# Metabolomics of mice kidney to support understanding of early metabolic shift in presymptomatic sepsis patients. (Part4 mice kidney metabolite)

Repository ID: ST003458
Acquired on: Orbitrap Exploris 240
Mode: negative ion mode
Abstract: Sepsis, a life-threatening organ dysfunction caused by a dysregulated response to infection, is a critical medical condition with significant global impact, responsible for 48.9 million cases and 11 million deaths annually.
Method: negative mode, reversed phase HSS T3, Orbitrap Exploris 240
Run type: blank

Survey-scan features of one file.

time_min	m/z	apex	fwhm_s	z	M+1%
5.51	273.054	6.5e5	4	1	10
5.51	475.983	5.5e5	4	1	30
5.51	363.050	3.0e5	5	-	-
5.51	386.039	1.8e5	4	1	13
5.51	480.145	1.6e5	3	-	-
5.51	315.049	1.6e5	5	-	-
5.51	463.982	1.3e5	5	-	-
5.52	444.168	7.4e6	3	1	31
5.52	172.122	4.5e6	3	1	9
5.52	490.174	4.1e6	3	1	24
5.52	617.297	3.9e6	3	1	30
5.52	231.932	2.5e6	3	-	-
5.52	744.421	2.4e6	3	1	41
5.52	187.942	2.2e6	3	-	-
5.52	68.996	2.0e6	5	1	1
5.52	571.292	1.4e6	3	1	28
5.52	318.052	1.2e6	4	1	13
5.52	461.220	1.1e6	3	1	23
5.52	308.024	1.0e6	4	1	12
5.52	434.139	9.5e5	3	-	-
5.52	607.269	7.9e5	3	1	32
5.52	400.178	6.9e5	3	1	19
5.52	297.995	6.7e5	3	1	10
5.52	435.146	6.5e5	3	-	-
5.52	359.055	6.5e5	3	1	15
5.52	616.290	6.3e5	3	-	-
5.52	685.285	5.4e5	3	1	36
5.52	202.079	5.3e5	4	1	11
5.52	588.344	5.2e5	3	-	-
5.52	442.173	4.3e5	3	1	25
5.52	513.163	3.8e5	3	1	24
5.52	232.931	3.0e5	3	-	-
5.52	436.135	3.0e5	3	-	-
5.52	171.116	2.8e5	3	-	-
5.52	570.285	2.8e5	3	-	-
5.52	447.176	2.7e5	3	-	-
5.52	154.089	2.7e5	3	-	-
5.52	603.107	2.6e5	3	-	-
5.52	615.304	2.5e5	3	-	-
5.52	488.178	2.4e5	3	-	-
5.52	118.993	2.4e5	5	-	-
5.52	437.143	2.3e5	3	-	-
5.52	255.044	2.3e5	3	-	-
5.52	326.060	2.3e5	3	1	14
5.52	188.941	2.2e5	3	1	12
5.52	634.287	2.2e5	3	-	-
5.52	240.109	1.9e5	3	-	-
5.52	390.149	1.9e5	3	1	14
5.52	460.214	1.4e5	3	-	-
5.52	376.011	1.4e5	4	-	-
5.52	630.275	1.4e5	3	1	32
5.52	307.986	1.3e5	3	-	-
5.52	143.952	1.3e5	3	-	-
5.52	591.106	1.3e5	3	1	29
5.52	229.937	1.1e5	4	-	-
5.53	443.162	1.0e6	3	-	-
5.53	489.167	5.2e5	3	-	-
5.53	263.026	2.5e5	4	-	-
5.53	321.001	1.8e5	3	-	-
5.53	457.146	1.6e5	3	-	-
5.53	548.132	1.5e5	3	-	-
5.53	331.030	1.2e5	3	-	-
5.53	433.133	1.2e5	3	-	-
5.53	557.154	1.2e5	3	-	-
5.54	307.016	6.5e5	5	-	-
5.54	296.987	3.0e5	5	-	-
5.54	385.032	2.7e5	3	-	-
5.54	316.038	2.2e5	3	-	-
5.54	298.984	2.0e5	5	-	-
5.54	309.013	1.8e5	5	-	-
5.54	330.022	1.3e5	3	-	-
5.54	332.964	1.2e5	5	-	-
5.56	160.842	4.9e5	6	-	-
5.56	162.839	4.8e5	10	-	-
5.56	126.881	2.7e5	5	-	-
5.56	136.910	2.1e5	11	-	-
5.56	128.878	1.6e5	5	-	-
5.56	164.836	1.5e5	9	-	-
5.56	239.903	1.4e5	94	-	-
5.56	334.960	1.3e5	5	-	-
5.56	375.003	1.3e5	3	-	-
5.57	132.868	2.8e5	117	-	-
5.57	134.865	2.0e5	132	-	-
5.57	170.833	1.8e5	14	-	-
5.57	187.861	1.3e5	5	-	-
5.57	168.836	1.2e5	10	-	-
5.58	219.845	3.1e5	84	-	-
5.61	199.805	1.2e5	74	-	-
5.63	209.834	2.8e5	101	-	-
5.63	197.808	2.4e5	77	-	-
5.63	187.873	1.5e5	77	-	-
5.65	137.899	5.1e5	11	-	-
5.65	207.931	3.0e5	41	-	-
5.65	197.902	2.8e5	50	-	-
5.65	219.863	2.0e5	103	-	-
5.71	195.811	1.8e5	78	-	-
5.73	165.844	1.3e5	93	-	-
5.76	215.868	1.8e6	103	-	-
5.76	135.902	1.8e6	134	-	-
5.76	125.873	1.8e6	33	-	-
5.76	217.866	1.2e6	103	-	-
5.76	127.870	1.2e6	91	-	-
5.76	100.934	5.4e5	13	-	-
5.77	123.878	1.2e5	102	-	-
5.85	100.934	4.2e5	4	-	-
5.90	656.715	1.3e5	38	-	-
5.91	102.949	3.1e5	13	-	-
5.95	100.934	5.7e5	8	-	-
6.06	102.949	2.6e5	69	-	-
6.11	125.873	1.8e6	9	-	-
6.11	100.934	1.0e6	6	-	-
6.11	205.840	8.7e5	100	-	-
6.11	119.908	2.3e5	15	-	-
6.11	283.856	1.3e5	78	-	-
6.16	229.874	2.5e5	92	-	-
6.16	157.872	1.8e5	104	-	-
6.17	155.874	2.6e5	114	-	-
6.19	100.934	8.2e5	11	-	-
6.22	68.996	9.5e5	11	-	-
6.22	221.842	2.1e5	78	-	-
6.25	125.873	1.8e6	4	-	-
6.25	207.837	8.8e5	100	-	-
6.30	301.914	2.0e5	4	-	-
6.30	291.885	1.5e5	4	-	-
6.30	311.943	1.4e5	4	-	-
6.30	293.885	1.4e5	95	-	-
6.35	125.873	1.7e6	7	-	-
6.35	163.847	3.5e5	100	-	-
6.36	68.996	9.7e5	9	-	-
6.39	183.848	2.9e5	15	-	-
6.39	185.845	1.8e5	19	-	-
6.40	119.908	1.6e5	9	-	-
6.44	100.934	9.9e5	6	-	-
6.44	161.850	3.5e5	100	-	-
6.46	125.873	1.7e6	5	-	-
6.46	129.867	1.8e5	104	-	-
6.49	68.996	1.0e6	11	-	-
6.49	180.900	3.2e5	196	-	-
6.49	326.830	1.7e5	98	-	-
6.49	172.868	1.5e5	109	-	-
6.60	170.871	2.2e5	104	-	-
6.64	125.873	1.7e6	10	-	-
6.70	133.907	1.3e5	103	-	-
6.73	68.996	1.1e6	10	-	-
6.75	125.873	1.6e6	6	-	-
6.76	233.861	1.5e5	68	-	-
6.80	125.873	1.6e6	10	-	-
6.84	186.114	3.8e5	3	-	-
6.86	100.934	7.6e5	5	-	-
6.86	291.885	1.5e5	3	-	-
6.86	301.914	1.5e5	3	-	-
6.86	337.890	1.3e5	3	-	-
6.86	347.919	1.3e5	3	-	-
6.87	193.877	1.3e5	35	-	-
7.01	125.873	1.6e6	21	-	-
7.01	244.985	1.6e5	4	-	-
7.02	173.082	2.7e5	3	-	-
7.02	228.846	2.6e5	103	-	-
7.03	230.843	1.9e5	102	-	-
7.13	68.996	1.2e6	20	-	-
7.16	243.890	1.7e5	149	-	-
7.19	119.908	3.4e5	51	-	-
7.22	180.973	3.5e5	160	-	-
7.23	298.943	7.1e5	3	-	-
7.24	138.020	8.6e5	4	1	6
7.26	309.963	1.6e6	3	1	13
7.26	299.935	1.3e6	3	1	13
7.26	289.906	3.6e5	3	-	-
7.26	322.941	2.5e5	3	-	-
7.26	291.903	2.5e5	3	-	-
7.26	281.010	1.5e5	3	-	-
7.26	377.951	1.2e5	3	-	-
7.28	247.963	1.9e5	3	-	-
7.28	312.912	1.2e5	3	-	-
7.29	187.098	1.5e6	3	1	10
7.29	339.956	1.1e6	3	1	22
7.29	329.927	7.2e5	3	1	20
7.29	223.028	5.3e5	3	-	-
7.29	352.933	2.0e5	3	-	-
7.29	241.039	1.5e5	3	-	-
7.30	68.996	1.4e6	7	-	-
7.32	171.103	4.1e5	3	-	-
7.32	348.051	1.9e5	3	-	-
7.32	338.023	1.8e5	3	-	-
7.39	412.206	7.6e5	3	1	22
7.39	361.209	3.6e5	3	1	15
7.39	344.219	2.4e5	3	1	18
7.39	298.214	1.8e5	3	-	-
7.39	334.190	1.4e5	3	-	-
7.39	236.096	1.3e5	3	-	-
7.40	375.932	6.9e5	3	1	19
7.40	223.028	4.9e5	3	-	-
7.40	357.966	1.7e5	3	-	-
7.40	241.039	1.2e5	4	-	-
7.41	385.961	1.1e6	3	1	24
7.41	398.939	1.7e5	3	-	-
7.41	365.904	1.3e5	3	-	-
7.42	115.921	2.1e5	29	-	-
7.42	309.101	1.2e5	3	-	-
7.44	85.947	3.4e5	29	-	-
7.46	68.996	1.4e6	11	-	-
7.50	165.979	1.4e5	3	-	-
7.51	201.113	1.4e5	3	-	-
7.53	144.923	1.1e6	19	-	-
7.54	145.931	1.6e6	4	-	-
7.55	68.996	1.4e6	4	-	-
7.55	228.160	1.3e5	3	-	-
7.58	250.976	2.0e5	3	-	-
7.58	134.988	1.2e5	3	-	-
7.60	309.101	1.6e5	3	-	-
7.62	68.996	1.3e6	9	-	-
7.64	115.921	2.9e5	14	-	-
7.64	399.977	1.4e5	11	1	21
7.67	119.908	3.6e5	15	-	-
7.68	215.129	1.4e5	3	-	-
7.72	242.176	1.3e6	3	1	13
7.72	387.099	1.7e5	3	-	-
7.73	413.975	1.5e6	3	1	28
7.73	403.945	7.5e5	3	1	28
7.73	297.047	4.3e5	3	1	19
7.73	426.952	2.6e5	3	1	25
7.76	203.886	2.2e5	72	-	-
7.76	133.907	1.3e5	32	-	-
7.78	459.980	2.5e5	3	-	-
7.78	449.952	1.5e5	5	-	-
7.81	540.821	1.3e5	88	-	-
7.82	394.890	3.2e5	102	-	-
7.83	383.982	1.1e7	3	1	23
7.83	373.953	6.4e6	3	1	21
7.83	396.959	1.5e6	3	1	24
7.83	532.038	6.8e5	3	-	-
7.83	381.987	6.7e5	3	-	-
7.83	363.924	6.6e5	3	-	-
7.83	451.969	6.0e5	3	1	27
7.83	321.982	5.2e5	3	1	28
7.83	365.921	4.9e5	3	1	18
7.83	371.958	3.9e5	3	1	18
7.83	386.931	3.2e5	3	-	-
7.83	355.029	3.1e5	3	-	-
7.83	400.972	3.0e5	3	-	-
7.83	370.003	2.4e5	3	1	23
7.83	377.946	2.3e5	3	-	-
7.83	427.989	2.0e5	3	-	-
7.83	469.928	2.0e5	3	-	-
7.83	388.927	1.5e5	3	-	-
7.83	328.955	1.4e5	3	-	-
7.83	447.980	1.3e5	3	-	-
7.83	338.984	1.1e5	3	-	-
7.83	239.060	1.1e5	3	-	-
7.86	101.934	6.9e5	24	-	-
7.86	115.921	3.9e5	30	-	-
7.86	116.929	3.0e5	34	-	-
7.95	472.834	2.7e5	96	1	17
7.97	293.176	5.8e5	3	1	16
7.97	428.070	1.5e5	3	-	-
7.97	133.907	1.3e5	16	-	-
7.97	438.098	1.3e5	3	-	-
7.99	397.138	1.3e5	69	-	-
8.00	207.139	7.8e5	3	-	-
8.01	239.129	2.0e5	3	-	-
8.02	331.249	2.6e5	3	-	-
8.02	473.996	1.8e5	7	1	38
8.05	429.988	3.0e5	3	-	-
8.05	419.959	2.7e5	3	-	-
8.05	243.160	1.4e5	3	-	-
8.10	390.044	2.9e5	3	-	-
8.10	380.015	2.3e5	3	-	-
8.10	334.010	1.3e5	3	-	-
8.11	336.026	1.3e5	3	-	-
8.11	227.165	1.3e5	3	-	-
8.12	346.054	1.7e5	4	-	-
8.13	411.305	1.9e5	3	-	-
8.13	457.311	1.4e5	3	-	-
8.14	101.934	5.1e5	20	-	-
8.20	316.948	1.3e5	89	-	-
8.23	194.082	2.9e5	3	-	-
8.27	326.903	2.9e5	102	-	-
8.27	242.944	2.3e5	83	-	-
8.27	437.944	1.8e5	3	-	-
8.28	458.001	2.9e6	3	1	30
8.28	447.972	1.4e6	3	1	27
8.28	224.895	4.3e5	72	-	-
8.28	470.978	3.6e5	3	1	34
8.28	525.988	1.9e5	3	-	-
8.28	456.006	1.9e5	3	-	-
8.28	378.918	1.3e5	74	-	-
8.28	439.940	1.3e5	3	-	-
8.31	443.831	1.2e5	85	-	-
8.32	150.877	1.2e5	70	-	-
8.32	216.864	1.2e5	62	-	-
8.34	253.919	1.3e5	121	-	-
8.35	176.875	1.6e5	43	-	-
8.36	101.941	4.9e5	82	-	-
8.38	135.902	2.1e6	60	1	1
8.38	225.897	1.9e6	194	-	-
8.38	227.894	6.2e5	88	-	-
8.38	234.924	4.0e5	74	-	-
8.39	230.843	1.7e5	59	-	-
8.41	343.260	2.8e5	3	-	-
8.42	328.213	1.7e5	3	-	-
8.43	163.897	2.4e5	82	-	-
8.43	286.051	1.5e5	3	-	-
8.45	474.834	1.1e5	84	-	-
8.46	279.905	2.0e5	70	-	-
8.47	239.067	3.2e5	3	-	-
8.47	159.897	1.3e5	70	-	-
8.49	265.148	3.0e6	3	1	13
8.49	333.135	2.0e5	3	-	-
8.49	350.125	1.2e5	4	-	-
8.50	214.867	2.0e5	63	-	-
8.52	157.901	8.9e5	69	-	-
8.52	101.934	8.6e5	71	-	-
8.52	142.914	8.5e5	72	-	-
8.52	200.859	7.2e5	3	-	-
8.52	85.947	7.2e5	76	-	-
8.52	119.908	5.7e5	64	-	-
8.52	115.921	5.3e5	66	-	-
8.52	212.911	4.5e5	56	-	-
8.52	186.904	4.1e5	72	-	-
8.52	183.856	3.4e5	18	-	-
8.52	312.836	3.0e5	5	1	23
8.52	145.924	2.7e5	70	-	-
8.52	241.914	2.3e5	69	-	-
8.52	201.867	1.8e5	57	-	-
8.52	121.905	1.8e5	77	-	-
8.52	225.799	1.7e5	21	-	-
8.52	199.851	1.5e5	23	1	18
8.52	83.931	1.4e5	72	-	-
8.52	259.872	1.4e5	47	-	-
8.52	201.859	1.3e5	5	-	-
8.52	184.856	1.3e5	55	-	-
8.54	297.153	1.9e6	8	1	18
8.54	201.889	3.6e5	76	-	-
8.54	365.140	1.5e5	5	-	-
8.55	167.928	6.1e5	81	-	-
8.55	213.915	3.6e5	74	-	-
8.55	91.912	1.3e5	74	-	-
8.56	238.875	3.0e5	72	-	-
8.58	158.908	1.9e5	69	-	-
8.60	248.904	2.6e5	57	-	-
8.62	148.879	3.7e5	72	-	-
8.63	123.902	2.0e5	87	-	-
8.63	226.892	1.6e5	69	-	-
8.63	133.907	1.4e5	39	-	-
8.64	211.918	1.1e6	88	-	-
8.64	137.899	6.9e5	88	-	-
8.64	289.934	3.2e5	56	-	-
8.68	145.931	3.4e6	72	-	-
8.68	235.926	3.1e6	84	1	4
8.68	221.947	2.1e6	77	-	-
8.68	177.957	1.0e6	70	1	2
8.68	352.853	3.0e5	63	-	-
8.68	252.916	2.6e5	56	-	-
8.68	313.239	2.5e5	3	-	-
8.68	169.925	2.1e5	70	-	-
8.68	143.936	2.1e5	31	-	-
8.68	238.937	2.0e5	44	-	-
8.68	303.913	2.0e5	72	1	21
8.68	420.841	1.8e5	77	-	-
8.69	192.993	2.6e5	66	-	-
8.69	307.856	1.9e5	194	-	-
8.71	396.891	1.2e5	82	-	-
8.73	310.931	1.2e5	75	-	-
8.76	68.996	1.7e6	49	-	-
8.78	546.199	9.3e5	6	1	34
8.78	569.206	1.9e5	7	-	-
8.78	692.204	1.5e5	5	-	-
8.78	255.929	1.5e5	8	-	-
8.78	197.963	1.2e5	9	-	-
8.79	556.228	2.2e6	6	1	52
8.79	536.171	8.7e5	5	1	36
8.79	547.281	8.5e5	6	1	33
8.79	615.268	2.6e5	6	-	-
8.79	609.251	2.1e5	6	1	34
8.79	403.953	1.8e5	6	-	-
8.79	647.206	1.3e5	5	-	-
8.80	411.305	4.8e7	3	1	27
8.80	457.311	3.9e7	3	1	29
8.80	823.618	1.2e7	3	1	51
8.80	525.298	3.9e6	3	1	25
8.80	845.600	3.2e6	3	1	55
8.80	447.282	3.0e6	3	1	32
8.80	474.301	3.0e6	3	1	24
8.80	68.996	2.5e6	6	-	-
8.80	202.079	1.8e6	4	1	13
8.80	511.230	1.5e6	4	1	38
8.80	540.234	1.4e6	4	1	43
8.80	130.944	1.4e6	4	-	-
8.80	876.529	1.3e6	3	1	69
8.80	723.482	1.3e6	3	1	49
8.80	470.288	9.5e5	3	1	26
8.80	543.257	9.0e5	3	1	45
8.80	912.506	7.8e5	3	1	65
8.80	859.595	6.4e5	3	1	50
8.80	552.234	6.0e5	4	1	42
8.80	923.543	4.9e5	3	1	75
8.80	91.514	4.7e5	3	-	-
8.80	494.228	4.3e5	4	1	40
8.80	541.263	4.1e5	5	1	31
8.80	410.299	4.0e5	4	-	-
